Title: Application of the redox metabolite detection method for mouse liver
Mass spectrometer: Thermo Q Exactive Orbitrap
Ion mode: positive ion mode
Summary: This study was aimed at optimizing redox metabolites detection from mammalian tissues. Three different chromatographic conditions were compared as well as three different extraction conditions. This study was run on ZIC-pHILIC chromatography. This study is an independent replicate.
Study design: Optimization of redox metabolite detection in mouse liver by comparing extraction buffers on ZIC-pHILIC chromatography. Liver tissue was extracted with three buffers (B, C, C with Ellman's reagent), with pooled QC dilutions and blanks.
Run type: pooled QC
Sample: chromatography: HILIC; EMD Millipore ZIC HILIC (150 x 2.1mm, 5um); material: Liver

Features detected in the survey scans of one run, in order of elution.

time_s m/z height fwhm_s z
697 251.070 1.8e4 31 -
697 163.112 1.6e4 9 -
697 150.091 1.6e4 13 -
699 100.024 2.8e4 37 -
699 408.272 2.7e4 13 -
699 362.211 1.7e4 9 -
701 265.111 6.3e4 37 -
701 185.117 3.4e4 156 -
701 130.933 3.3e4 103 -
701 155.118 3.0e4 13 -
701 251.047 2.9e4 20 -
701 424.363 2.9e4 48 -
701 117.139 2.9e4 26 -
701 304.299 2.7e4 39 -
701 172.097 2.6e4 24 -
701 188.129 2.4e4 20 -
701 488.300 2.4e4 15 -
701 236.113 2.3e4 11 -
701 308.279 2.2e4 9 -
701 197.154 2.1e4 9 -
701 157.134 2.0e4 39 -
701 213.185 1.6e4 9 -
703 200.165 3.5e4 74 -
703 179.064 3.3e4 50 -
703 242.642 3.0e4 11 -
703 184.181 3.0e4 28 -
703 195.974 2.9e4 57 -
703 214.180 2.8e4 68 -
703 166.064 2.5e4 77 -
703 183.102 2.5e4 22 -
703 169.086 2.4e4 22 -
703 437.345 2.3e4 20 -
703 244.190 2.1e4 9 -
703 122.071 1.6e4 11 -
705 340.267 2.3e4 18 -
705 102.091 2.3e4 13 -
705 332.005 2.1e4 9 -
705 226.097 2.1e4 44 -
705 131.086 2.1e4 37 -
708 701.086 4.3e4 11 -
708 261.121 3.1e4 20 -
708 238.888 2.9e4 13 -
708 127.075 2.7e4 35 -
708 332.999 2.3e4 28 -
708 217.107 2.0e4 18 -
710 695.070 5.5e4 13 -
710 250.051 4.8e4 15 -
710 669.078 4.5e4 15 -
710 326.056 4.3e4 13 -
710 464.143 3.0e4 55 -
710 142.086 2.2e4 35 -
710 117.102 2.0e4 35 -
710 278.269 1.9e4 55 -
710 124.059 1.9e4 20 -
710 185.092 1.6e4 15 -
712 717.051 5.4e4 13 -
712 652.109 3.5e4 9 -
712 671.073 2.9e4 11 -
712 758.219 2.8e4 50 -
712 240.956 2.6e4 20 -
712 218.984 2.1e4 9 -
712 308.885 2.0e4 13 -
712 154.086 1.8e4 18 -
714 148.025 2.9e4 103 -
714 260.001 2.7e4 26 -
714 183.102 2.7e4 20 -
714 116.002 2.3e4 13 -
714 685.202 2.2e4 28 -
714 237.169 2.0e4 24 -
714 120.044 2.0e4 9 -
714 204.913 2.0e4 22 -
716 225.196 3.0e4 9 -
716 252.159 3.0e4 26 -
716 252.123 2.8e4 13 -
716 115.075 2.6e4 9 -
716 109.101 2.2e4 11 -
716 472.339 2.2e4 15 -
716 195.088 2.2e4 18 -
716 138.055 1.9e4 11 -
716 224.979 1.9e4 13 -
716 217.950 1.8e4 18 -
716 512.415 1.8e4 11 -
719 180.159 2.4e4 50 -
719 126.091 1.7e4 9 -
721 312.167 3.3e4 134 -
721 99.055 1.8e4 9 -
721 185.154 1.8e4 18 -
723 287.221 3.3e4 64 -
723 206.067 3.2e4 20 -
723 363.924 2.7e4 24 -
723 135.080 2.7e4 18 -
723 178.131 2.6e4 77 -
723 408.272 2.6e4 55 -
723 197.154 2.5e4 18 -
723 211.169 2.5e4 33 -
723 112.112 2.4e4 15 -
723 127.112 2.3e4 44 -
723 488.300 2.2e4 35 -
723 200.201 1.9e4 9 -
723 245.961 1.8e4 11 -
723 226.936 1.8e4 9 -
725 184.181 4.0e4 18 -
725 322.034 3.9e4 22 -
725 259.939 3.2e4 24 -
725 178.152 2.9e4 107 -
725 535.265 2.7e4 11 -
725 564.887 2.5e4 13 -
725 358.980 2.4e4 33 -
725 131.086 2.1e4 11 -
725 425.287 1.9e4 20 -
725 146.081 1.9e4 13 -
727 284.991 6.6e4 24 -
727 498.916 4.0e4 20 -
727 180.087 3.6e4 169 -
727 322.295 3.3e4 31 -
727 138.091 2.9e4 125 -
727 225.196 2.8e4 33 -
727 72.081 2.7e4 26 -
727 277.940 2.7e4 26 -
727 483.972 2.2e4 9 -
727 117.102 2.1e4 20 -
727 400.254 1.8e4 18 -
730 383.905 6.1e4 31 -
730 296.985 5.9e4 22 -
730 343.912 5.0e4 26 -
730 278.974 4.3e4 22 -
730 295.951 3.6e4 24 -
730 367.927 3.5e4 22 -
730 265.947 2.9e4 24 -
730 304.023 2.9e4 18 -
730 361.923 2.6e4 22 -
730 194.175 2.0e4 18 -
732 499.950 4.9e4 15 -
732 345.050 3.9e4 24 -
732 240.142 3.4e4 44 -
732 415.211 3.1e4 26 -
732 125.038 3.0e4 33 -
732 374.062 2.5e4 18 -
732 362.211 2.3e4 26 -
732 168.138 2.3e4 15 -
732 336.310 2.2e4 15 -
732 512.415 2.2e4 26 -
732 157.122 2.2e4 28 -
732 280.105 2.2e4 9 -
732 220.177 2.0e4 39 -
732 123.080 1.9e4 20 -
732 230.140 1.8e4 13 -
732 351.937 1.8e4 11 -
734 301.955 5.2e4 26 -
734 117.139 2.6e4 26 -
734 154.086 2.6e4 22 -
734 464.081 2.5e4 11 -
734 173.165 2.3e4 11 -
734 238.180 2.2e4 13 -
734 157.134 2.0e4 24 -
734 120.044 1.9e4 20 -
736 349.929 6.4e4 28 -
736 384.939 6.1e4 26 -
736 189.149 2.3e4 13 -
736 570.457 2.3e4 20 -
736 122.060 2.0e4 26 -
736 109.101 2.0e4 11 -
738 557.246 4.2e4 50 -
738 150.027 3.6e4 155 -
738 448.290 3.4e4 140 -
738 190.050 3.1e4 173 -
738 437.345 2.7e4 13 -
738 197.017 2.7e4 18 -
738 156.102 2.1e4 24 -
740 131.086 2.3e4 18 -
740 157.086 2.1e4 15 -
740 159.138 2.0e4 11 -
740 156.991 2.0e4 20 -
740 170.925 1.9e4 13 -
740 177.112 1.9e4 18 -
740 116.071 1.8e4 11 -
743 526.431 3.4e4 111 -
743 261.121 3.3e4 31 -
743 118.068 2.7e4 37 -
743 186.185 2.3e4 22 -
743 185.154 2.0e4 13 -
743 122.096 1.9e4 11 -
743 222.112 1.8e4 13 -
743 197.154 1.7e4 13 -
745 435.300 3.7e4 35 -
745 173.165 3.6e4 9 -
745 664.462 3.4e4 68 -
745 211.952 2.9e4 37 -
745 155.118 2.8e4 53 -
745 304.299 2.8e4 24 -
745 424.363 2.8e4 9 -
745 332.005 2.5e4 20 -
745 74.060 2.5e4 70 -
745 188.129 2.4e4 18 -
745 468.389 2.4e4 15 -
745 218.984 2.3e4 33 -
745 166.097 2.2e4 22 -
745 143.082 2.1e4 22 -
745 305.268 2.0e4 9 -
747 83.060 4.2e4 105 -
